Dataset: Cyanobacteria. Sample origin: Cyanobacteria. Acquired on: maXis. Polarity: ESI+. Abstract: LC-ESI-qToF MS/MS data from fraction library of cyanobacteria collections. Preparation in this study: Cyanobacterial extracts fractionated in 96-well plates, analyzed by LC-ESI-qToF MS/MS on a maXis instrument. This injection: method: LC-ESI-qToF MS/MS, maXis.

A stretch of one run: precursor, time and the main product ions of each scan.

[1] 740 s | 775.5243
| Peak m/z | I(rel) |
| ---: | ---: |
| 226.9497 | 15 |
| 249.1810 | 11 |
| 447.2068 | 11 |
| 593.5450 | 11 |
| 707.4679 | 12 |
| 712.6126 | 14 |
| 771.6451 | 16 |
| 772.6377 | 13 |
| 773.6650 | 41 |
| 775.5157 | 100 |

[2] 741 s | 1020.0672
| Peak m/z | I(rel) |
| ---: | ---: |
| 226.9497 | 10 |
| 430.9178 | 7 |
| 481.4221 | 11 |
| 482.4224 | 7 |
| 494.5653 | 100 |
| 495.5688 | 64 |
| 496.5695 | 20 |
| 548.4904 | 12 |
| 609.3300 | 8 |
| 1015.7247 | 8 |

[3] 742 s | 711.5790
| Peak m/z | I(rel) |
| ---: | ---: |
| 246.1320 | 7 |
| 247.2010 | 7 |
| 432.2704 | 10 |
| 437.1584 | 7 |
| 457.2612 | 9 |
| 578.4998 | 7 |
| 695.7651 | 7 |
| 708.5114 | 9 |
| 709.5842 | 7 |
| 711.5727 | 100 |

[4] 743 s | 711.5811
| Peak m/z | I(rel) |
| ---: | ---: |
| 467.5541 | 9 |
| 532.3389 | 9 |
| 541.3589 | 11 |
| 574.5463 | 10 |
| 663.4526 | 12 |
| 707.5522 | 17 |
| 708.5345 | 11 |
| 709.4971 | 14 |
| 709.5504 | 9 |
| 711.5753 | 100 |

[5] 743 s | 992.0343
| Peak m/z | I(rel) |
| ---: | ---: |
| 158.9579 | 6 |
| 226.9522 | 9 |
| 466.5347 | 100 |
| 467.5372 | 32 |
| 468.5423 | 13 |
| 498.8933 | 5 |
| 785.4936 | 4 |
| 787.8724 | 4 |
| 987.6787 | 4 |
| 987.7518 | 5 |

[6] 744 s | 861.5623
| Peak m/z | I(rel) |
| ---: | ---: |
| 523.2385 | 44 |
| 582.2448 | 31 |
| 583.2529 | 66 |
| 584.2534 | 48 |
| 857.6603 | 15 |
| 858.6453 | 14 |
| 858.7251 | 16 |
| 859.5308 | 15 |
| 859.7009 | 29 |
| 861.5519 | 100 |

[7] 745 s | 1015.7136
| Peak m/z | I(rel) |
| ---: | ---: |
| 404.9208 | 5 |
| 466.5476 | 8 |
| 494.5620 | 100 |
| 495.5657 | 13 |
| 548.4759 | 6 |
| 745.4926 | 7 |
| 885.5811 | 9 |
| 928.6155 | 5 |
| 1011.6806 | 5 |
| 1012.6738 | 6 |

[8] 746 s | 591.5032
| Peak m/z | I(rel) |
| ---: | ---: |
| 284.9074 | 3 |
| 346.2256 | 2 |
| 386.2300 | 2 |
| 388.8563 | 3 |
| 520.4269 | 2 |
| 588.5364 | 5 |
| 589.3943 | 5 |
| 589.4824 | 6 |
| 589.5270 | 6 |
| 591.4953 | 100 |

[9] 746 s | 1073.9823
| Peak m/z | I(rel) |
| ---: | ---: |
| 546.4620 | 8 |
| 548.4788 | 100 |
| 549.4810 | 48 |
| 550.4846 | 12 |
| 551.4997 | 4 |
| 702.8585 | 4 |
| 735.5324 | 5 |
| 877.6116 | 5 |
| 878.6053 | 5 |
| 917.6241 | 5 |

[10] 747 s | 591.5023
| Peak m/z | I(rel) |
| ---: | ---: |
| 310.3159 | 2 |
| 341.2777 | 2 |
| 388.8552 | 3 |
| 494.5655 | 5 |
| 555.3629 | 3 |
| 588.4930 | 3 |
| 588.5312 | 10 |
| 589.3871 | 7 |
| 589.5264 | 8 |
| 591.4957 | 100 |

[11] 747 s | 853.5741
| Peak m/z | I(rel) |
| ---: | ---: |
| 226.9492 | 13 |
| 264.2758 | 12 |
| 581.3135 | 43 |
| 582.3074 | 30 |
| 753.5655 | 19 |
| 754.5637 | 11 |
| 837.6652 | 11 |
| 850.5873 | 12 |
| 851.5685 | 36 |
| 853.5688 | 100 |

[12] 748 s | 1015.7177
| Peak m/z | I(rel) |
| ---: | ---: |
| 226.9521 | 10 |
| 247.2540 | 9 |
| 430.9156 | 12 |
| 494.5638 | 100 |
| 495.5665 | 17 |
| 545.5114 | 8 |
| 548.4702 | 9 |
| 746.5020 | 8 |
| 1013.6863 | 17 |
| 1015.7048 | 16 |

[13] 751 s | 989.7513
| Peak m/z | I(rel) |
| ---: | ---: |
| 171.1151 | 8 |
| 226.9503 | 27 |
| 362.9223 | 15 |
| 364.9064 | 10 |
| 429.0970 | 9 |
| 466.5326 | 100 |
| 467.5332 | 27 |
| 626.8748 | 9 |
| 843.4803 | 8 |
| 907.4409 | 8 |
